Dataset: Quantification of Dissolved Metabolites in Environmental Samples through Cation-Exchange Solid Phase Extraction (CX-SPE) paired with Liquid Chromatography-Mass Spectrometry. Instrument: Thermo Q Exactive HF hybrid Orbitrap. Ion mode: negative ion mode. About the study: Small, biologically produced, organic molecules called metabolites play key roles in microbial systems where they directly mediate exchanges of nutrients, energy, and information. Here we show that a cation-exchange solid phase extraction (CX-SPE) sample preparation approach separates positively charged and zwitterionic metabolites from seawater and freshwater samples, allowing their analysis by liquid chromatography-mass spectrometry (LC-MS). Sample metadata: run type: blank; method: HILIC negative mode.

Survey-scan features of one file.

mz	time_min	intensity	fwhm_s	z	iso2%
84.044	20.05	7.3e4	22	-	-
228.070	20.05	6.8e4	144	-	-
221.068	20.05	4.9e4	16	-	-
231.100	20.05	4.6e4	11	-	-
174.042	20.05	4.1e4	57	-	-
188.046	20.05	4.0e4	33	-	-
154.025	20.05	4.0e4	17	-	-
68.024	20.05	3.9e4	18	-	-
99.925	20.05	3.5e4	10	-	-
212.131	20.07	6.4e4	18	-	-
227.015	20.07	5.5e4	25	-	-
192.089	20.07	4.0e4	63	-	-
108.027	20.07	3.6e4	30	-	-
61.116	20.08	1.3e5	7	-	-
61.027	20.08	6.2e4	9	-	-
119.011	20.08	5.5e4	19	-	-
251.105	20.08	3.5e4	10	-	-
239.140	20.10	4.7e4	12	-	-
119.048	20.10	3.6e4	33	-	-
224.094	20.12	5.9e4	13	-	-
124.014	20.12	5.1e4	70	-	-
257.116	20.12	4.2e4	40	-	-
163.070	20.12	3.8e4	40	-	-
152.983	20.13	8.8e4	175	-	-
94.008	20.13	4.0e4	6	-	-
212.878	20.15	5.4e4	35	-	-
212.975	20.16	5.9e4	17	-	-
139.006	20.16	4.4e4	22	-	-
129.091	20.20	6.6e4	107	-	-
66.017	20.20	4.9e4	17	-	-
212.236	20.20	4.3e4	6	-	-
165.066	20.20	3.5e4	9	-	-
214.081	20.23	2.3e5	12	-	-
133.014	20.23	3.5e4	9	-	-
174.042	20.23	3.5e4	21	-	-
114.935	20.28	8.4e4	20	-	-
143.045	20.28	4.2e4	15	-	-
170.996	20.28	4.0e4	15	-	-
346.872	20.32	4.5e4	21	-	-
61.116	20.34	2.0e5	7	-	-
157.011	20.34	7.8e4	75	-	-
61.027	20.34	6.4e4	16	-	-
134.972	20.34	4.7e4	183	-	-
192.089	20.34	4.0e4	13	-	-
87.019	20.36	8.7e4	108	-	-
61.996	20.37	2.7e5	4	-	-
189.089	20.37	4.4e4	23	-	-
256.085	20.37	4.3e4	19	-	-
149.083	20.37	4.0e4	12	-	-
101.023	20.39	1.1e5	133	-	-
171.102	20.39	3.7e4	17	-	-
96.987	20.39	3.7e4	54	-	-
336.868	20.39	3.6e4	21	-	-
228.051	20.44	4.0e4	9	-	-
392.864	20.44	3.5e4	6	-	-
311.169	20.48	4.7e4	90	-	-
182.967	20.48	3.7e4	11	-	-
125.899	20.50	6.0e4	66	-	-
259.095	20.50	3.5e4	16	-	-
61.027	20.52	6.7e4	15	-	-
231.100	20.52	3.5e4	13	-	-
114.935	20.53	9.2e4	20	-	-
156.956	20.53	7.3e4	104	-	-
227.017	20.53	5.2e4	21	-	-
112.014	20.53	5.1e4	13	-	-
216.053	20.55	3.7e4	12	-	-
157.086	20.56	3.7e4	19	-	-
74.993	20.58	2.6e5	125	-	-
187.081	20.63	4.4e4	34	-	-
99.997	20.63	3.9e4	12	-	-
114.019	20.64	2.0e5	140	-	-
234.945	20.64	6.1e4	71	-	-
176.082	20.66	8.7e4	82	-	-
178.073	20.66	6.1e4	12	-	-
176.065	20.66	5.8e4	58	-	-
131.043	20.66	5.5e4	20	-	-
149.083	20.66	4.4e4	25	-	-
80.024	20.66	4.1e4	16	-	-
212.132	20.67	6.2e4	33	-	-
167.046	20.69	4.7e4	112	-	-
168.961	20.69	4.3e4	48	-	-
99.008	20.69	3.9e4	16	-	-
78.997	20.69	3.7e4	30	-	-
242.176	20.69	3.4e4	10	-	-
61.002	20.71	2.8e5	13	-	-
164.082	20.71	1.4e5	68	-	-
117.020	20.71	1.4e5	10	-	-
241.085	20.71	9.2e4	57	-	-
212.017	20.71	7.5e4	81	-	-
93.018	20.71	6.3e4	7	-	-
137.071	20.71	5.9e4	35	-	-
254.944	20.71	5.8e4	55	-	-
159.011	20.71	5.5e4	16	-	-
253.085	20.71	5.2e4	21	-	-
61.004	20.71	5.2e4	24	-	-
61.027	20.71	4.1e4	9	-	-
206.163	20.71	3.7e4	11	-	-
231.100	20.71	3.6e4	9	-	-
214.080	20.72	2.6e5	161	-	-
150.030	20.72	2.6e5	101	-	-
92.049	20.72	2.1e5	541	-	-
98.035	20.72	1.9e5	40	-	-
161.083	20.72	1.4e5	24	-	-
232.084	20.72	1.2e5	22	-	-
162.078	20.72	1.1e5	56	-	-
92.032	20.72	1.1e5	58	-	-
159.031	20.72	1.1e5	21	-	-
220.084	20.72	1.0e5	24	-	-
94.040	20.72	1.0e5	58	-	-
203.057	20.72	9.8e4	35	-	-
158.072	20.72	8.6e4	56	-	-
122.071	20.72	8.2e4	58	-	-
252.945	20.72	8.1e4	63	-	-
96.032	20.72	7.1e4	14	-	-
206.068	20.72	7.1e4	19	-	-
244.084	20.72	7.0e4	20	-	-
181.073	20.72	6.4e4	51	-	-
189.041	20.72	6.0e4	76	-	-
68.024	20.72	5.9e4	9	-	-
96.019	20.72	5.6e4	27	-	-
139.062	20.72	4.9e4	47	-	-
257.116	20.72	4.9e4	69	-	-
209.068	20.72	4.8e4	14	-	-
271.096	20.72	4.7e4	18	-	-
231.089	20.72	4.5e4	18	-	-
256.085	20.72	4.4e4	16	-	-
239.069	20.72	4.1e4	7	-	-
221.068	20.72	3.9e4	25	-	-
199.098	20.72	3.8e4	12	-	-
95.009	20.72	3.7e4	57	-	-
61.017	20.74	1.6e5	21	-	-
187.073	20.74	4.5e4	37	-	-
215.068	20.74	4.4e4	60	-	-
182.967	20.74	4.0e4	17	-	-
119.043	20.75	5.1e4	38	-	-
107.060	20.75	4.8e4	53	-	-
190.081	20.75	4.4e4	31	-	-
376.861	20.75	4.0e4	36	-	-
187.098	20.75	3.8e4	65	-	-
239.140	20.75	3.5e4	13	-	-
216.052	20.75	3.4e4	7	-	-
190.073	20.77	2.5e5	23	-	-
166.062	20.77	2.4e5	103	-	-
172.062	20.77	2.4e5	22	-	-
89.013	20.77	2.1e5	63	-	-
120.019	20.77	1.7e5	67	-	-
151.051	20.77	1.5e5	18	-	-
108.039	20.77	1.5e5	94	-	-
174.078	20.77	1.4e5	37	-	-
110.024	20.77	1.3e5	37	-	-
72.008	20.77	1.3e5	58	-	-
147.031	20.77	1.2e5	24	-	-
204.089	20.77	1.1e5	36	-	-
176.046	20.77	1.1e5	34	-	-
158.035	20.77	1.1e5	32	-	-
200.094	20.77	1.1e5	32	-	-
135.067	20.77	1.1e5	53	-	-
180.077	20.77	9.6e4	42	-	-
211.074	20.77	9.5e4	36	-	-
165.041	20.77	9.1e4	59	-	-
156.041	20.77	8.5e4	20	-	-
230.105	20.77	8.4e4	69	-	-
240.089	20.77	8.3e4	13	-	-
242.105	20.77	7.5e4	31	-	-
71.013	20.77	7.1e4	79	-	-
230.069	20.77	6.9e4	20	-	-
164.057	20.77	6.7e4	20	-	-
182.047	20.77	6.7e4	51	-	-
144.020	20.77	6.4e4	20	-	-
218.105	20.77	6.3e4	19	-	-
131.061	20.77	4.7e4	21	-	-
121.003	20.77	4.7e4	21	-	-
229.073	20.77	4.6e4	50	-	-
217.084	20.77	4.5e4	32	-	-
94.008	20.77	4.4e4	20	-	-
192.089	20.77	4.3e4	61	-	-
103.029	20.77	4.0e4	71	-	-
145.040	20.77	3.6e4	25	-	-
203.077	20.77	3.5e4	22	-	-
152.046	20.79	2.5e5	58	-	-
114.019	20.79	2.5e5	51	-	-
146.035	20.79	2.4e5	68	-	-
164.046	20.79	2.4e5	58	-	-
113.035	20.79	2.4e5	119	-	-
96.008	20.79	2.2e5	83	-	-
216.089	20.79	2.1e5	67	-	-
140.046	20.79	2.1e5	54	-	-
96.056	20.79	2.0e5	187	-	-
123.019	20.79	2.0e5	59	-	-
84.019	20.79	1.9e5	52	-	-
134.071	20.79	1.9e5	187	-	-
173.083	20.79	1.9e5	57	-	-
94.004	20.79	1.9e5	22	-	-
108.056	20.79	1.8e5	103	-	-
193.073	20.79	1.8e5	22	-	-
135.030	20.79	1.7e5	23	-	-
184.062	20.79	1.7e5	27	-	-
90.970	20.79	1.6e5	247	-	-
228.089	20.79	1.6e5	27	-	-
141.000	20.79	1.4e5	12	-	-
104.024	20.79	1.4e5	28	-	-
210.079	20.79	1.3e5	21	-	-
142.040	20.79	1.2e5	58	-	-
146.055	20.79	1.2e5	32	-	-
137.046	20.79	1.2e5	15	-	-
132.020	20.79	1.0e5	21	-	-
217.073	20.79	9.9e4	7	-	-
147.019	20.79	9.7e4	179	-	-
141.030	20.79	9.2e4	35	-	-
168.041	20.79	8.3e4	19	-	-
128.034	20.79	8.1e4	67	-	-
123.030	20.79	7.8e4	30	-	-
218.068	20.79	7.8e4	40	-	-
212.132	20.79	7.5e4	44	-	-
93.045	20.79	7.1e4	45	-	-
108.044	20.79	6.8e4	17	-	-
163.051	20.79	5.0e4	20	-	-
149.071	20.79	4.9e4	29	-	-
179.093	20.79	4.8e4	34	-	-
223.074	20.79	4.8e4	16	-	-
93.019	20.79	4.7e4	7	-	-
140.965	20.79	4.6e4	30	-	-
163.070	20.79	4.5e4	36	-	-
170.072	20.79	3.8e4	35	-	-
223.083	20.79	3.7e4	20	-	-
185.083	20.80	1.3e5	135	-	-
115.050	20.80	8.8e4	65	-	-
125.071	20.80	6.6e4	54	-	-
194.057	20.80	4.7e4	31	-	-
128.046	20.80	4.5e4	52	-	-
195.052	20.80	4.4e4	78	-	-
69.016	20.80	4.1e4	20	-	-
110.071	20.80	3.7e4	55	-	-
76.981	20.82	1.5e5	271	-	-
141.000	20.83	1.5e5	7	-	-
141.066	20.83	8.9e4	22	-	-
147.056	20.83	8.4e4	55	-	-
269.116	20.83	5.9e4	18	-	-
123.067	20.83	5.0e4	48	-	-
174.042	20.83	4.7e4	25	-	-
148.070	20.83	4.1e4	25	-	-
251.106	20.83	3.9e4	28	-	-
211.063	20.83	3.7e4	12	-	-
103.039	20.83	3.5e4	11	-	-
92.013	20.85	5.1e4	55	-	-
215.057	20.85	5.1e4	8	-	-
227.105	20.85	4.5e4	19	-	-
186.067	20.85	4.3e4	27	-	-
215.081	20.85	3.8e4	8	-	-
61.027	20.87	7.8e4	21	-	-
158.016	20.87	5.7e4	28	-	-
154.025	20.87	4.7e4	9	-	-
102.019	20.87	3.6e4	6	-	-
190.062	20.88	7.9e4	63	-	-
182.057	20.88	7.4e4	32	-	-
227.019	20.88	5.0e4	22	-	-
93.019	20.88	4.1e4	8	-	-
100.003	20.90	1.0e5	81	-	-
119.035	20.90	7.6e4	21	-	-
153.030	20.90	6.6e4	23	-	-
124.039	20.90	5.3e4	46	-	-
258.100	20.90	4.8e4	62	-	-
195.088	20.90	3.8e4	38	-	-
109.051	20.90	3.5e4	6	-	-
61.116	20.91	1.5e5	11	-	-
151.062	20.91	1.3e5	57	-	-
157.011	20.91	6.8e4	23	-	-
232.962	20.91	4.8e4	77	-	-
61.002	20.93	1.8e5	5	-	-
165.066	20.95	3.6e4	9	-	-
138.030	20.99	1.8e5	78	-	-
96.996	20.99	1.7e5	237	-	-
61.116	20.99	1.4e5	4	-	-
196.063	20.99	1.1e5	34	-	-
199.062	20.99	1.0e5	12	-	-
219.089	20.99	9.7e4	18	-	-
136.014	20.99	7.1e4	5	-	-
61.036	20.99	6.8e4	44	-	-
153.066	20.99	6.5e4	103	-	-
139.014	20.99	4.6e4	42	-	-
129.045	20.99	4.4e4	35	-	-
228.932	20.99	4.2e4	11	-	-
99.008	20.99	3.7e4	12	-	-
116.024	21.01	2.8e5	43	-	-
201.078	21.01	2.1e5	31	-	-
188.057	21.01	1.5e5	34	-	-
200.057	21.01	1.3e5	10	-	-
243.100	21.01	1.0e5	11	-	-
95.060	21.01	9.6e4	45	-	-
199.074	21.01	9.4e4	11	-	-
255.100	21.01	7.9e4	33	-	-
246.100	21.01	7.2e4	50	-	-
170.047	21.01	6.7e4	11	-	-
223.074	21.01	5.1e4	20	-	-
217.084	21.01	4.1e4	8	-	-
190.081	21.01	4.1e4	9	-	-
257.080	21.01	3.9e4	6	-	-
211.063	21.01	3.6e4	7	-	-
183.067	21.02	1.2e5	69	-	-
155.036	21.02	8.7e4	10	-	-
231.089	21.02	3.8e4	6	-	-
232.950	21.04	2.3e5	236	-	-
173.969	21.04	1.3e5	340	-	-
292.917	21.04	1.3e5	237	-	-
96.044	21.04	6.8e4	52	-	-
212.236	21.04	6.4e4	11	-	-
267.101	21.04	5.2e4	11	-	-
206.068	21.04	4.7e4	27	-	-
282.112	21.04	3.5e4	4	-	-
194.964	21.06	1.5e5	128	-	-
211.912	21.06	8.1e4	20	-	-
126.066	21.06	4.2e4	33	-	-
94.943	21.06	3.6e4	8	-	-
99.055	21.07	1.0e5	144	-	-
212.975	21.07	5.3e4	51	-	-
143.071	21.07	4.8e4	31	-	-
85.003	21.07	4.7e4	52	-	-
61.027	21.09	7.3e4	20	-	-
188.082	21.09	4.9e4	77	-	-
188.046	21.09	4.3e4	19	-	-
207.052	21.09	3.5e4	19	-	-
235.084	21.09	3.5e4	25	-	-
254.932	21.10	8.3e4	197	-	-
140.965	21.10	4.1e4	34	-	-
100.039	21.12	2.0e5	186	-	-
99.925	21.14	4.4e4	57	-	-
84.990	21.14	3.5e4	23	-	-
124.059	21.17	4.6e4	15	-	-
251.106	21.17	4.0e4	31	-	-
370.894	21.17	3.7e4	15	-	-
125.054	21.17	3.5e4	19	-	-
135.056	21.20	2.1e5	34	-	-
174.067	21.20	1.6e5	58	-	-
115.029	21.20	1.1e5	58	-	-
172.051	21.20	1.0e5	23	-	-
215.094	21.20	7.0e4	22	-	-
180.041	21.20	6.6e4	10	-	-
145.040	21.20	4.9e4	23	-	-
171.031	21.20	4.7e4	15	-	-
131.061	21.20	4.6e4	30	-	-
186.067	21.20	4.0e4	14	-	-
231.100	21.20	3.8e4	14	-	-
138.030	21.22	1.8e5	27	-	-
178.062	21.22	1.7e5	34	-	-
158.046	21.22	1.6e5	11	-	-
129.030	21.22	1.5e5	151	-	-
84.008	21.22	1.5e5	32	-	-
76.003	21.22	1.5e5	30	-	-
135.019	21.22	1.1e5	57	-	-
126.030	21.22	1.1e5	109	-	-
226.073	21.22	7.6e4	56	-	-
185.046	21.22	7.5e4	18	-	-
192.077	21.22	6.3e4	30	-	-
146.046	21.22	6.0e4	41	-	-
197.083	21.22	5.9e4	23	-	-
119.048	21.22	5.6e4	25	-	-
221.104	21.22	4.9e4	11	-	-
142.061	21.22	4.7e4	9	-	-
148.070	21.22	4.5e4	6	-	-
126.066	21.22	4.5e4	23	-	-
120.032	21.22	4.4e4	17	-	-
214.109	21.22	3.6e4	7	-	-
256.085	21.22	3.6e4	27	-	-
61.017	21.23	2.1e5	4	-	-
102.019	21.25	4.4e4	11	-	-
82.048	21.25	3.6e4	7	-	-
143.071	21.26	3.5e4	5	-	-
122.987	21.28	2.7e5	197	-	-
200.957	21.28	9.4e4	152	-	-
162.030	21.28	9.4e4	34	-	-
251.948	21.28	9.2e4	36	-	-
115.014	21.28	8.1e4	19	-	-
228.050	21.28	5.2e4	10	-	-
107.060	21.28	5.0e4	19	-	-
227.105	21.28	4.0e4	20	-	-
69.016	21.28	4.0e4	34	-	-
144.020	21.30	6.0e4	18	-	-
248.079	21.30	4.1e4	11	-	-
149.083	21.30	3.6e4	31	-	-
222.078	21.30	3.6e4	8	-	-
174.967	21.31	9.8e4	229	-	-
194.057	21.31	4.3e4	23	-	-
95.009	21.31	3.4e4	16	-	-
160.964	21.33	1.4e5	325	-	-
115.075	21.33	1.4e5	557	-	-
143.107	21.33	9.8e4	263	-	-
61.027	21.33	7.5e4	16	-	-
200.965	21.33	6.3e4	62	-	-
182.967	21.33	4.8e4	24	-	-
168.050	21.33	4.7e4	18	-	-
156.942	21.33	3.6e4	13	-	-
228.932	21.33	3.5e4	26	-	-
114.935	21.34	8.5e4	23	-	-
223.074	21.34	4.8e4	13	-	-
215.057	21.36	4.2e4	25	-	-
134.972	21.37	4.9e4	43	-	-
117.091	21.37	4.2e4	6	-	-
168.960	21.37	3.4e4	10	-	-
67.029	21.39	2.2e5	70	-	-
61.017	21.39	2.1e5	11	-	-
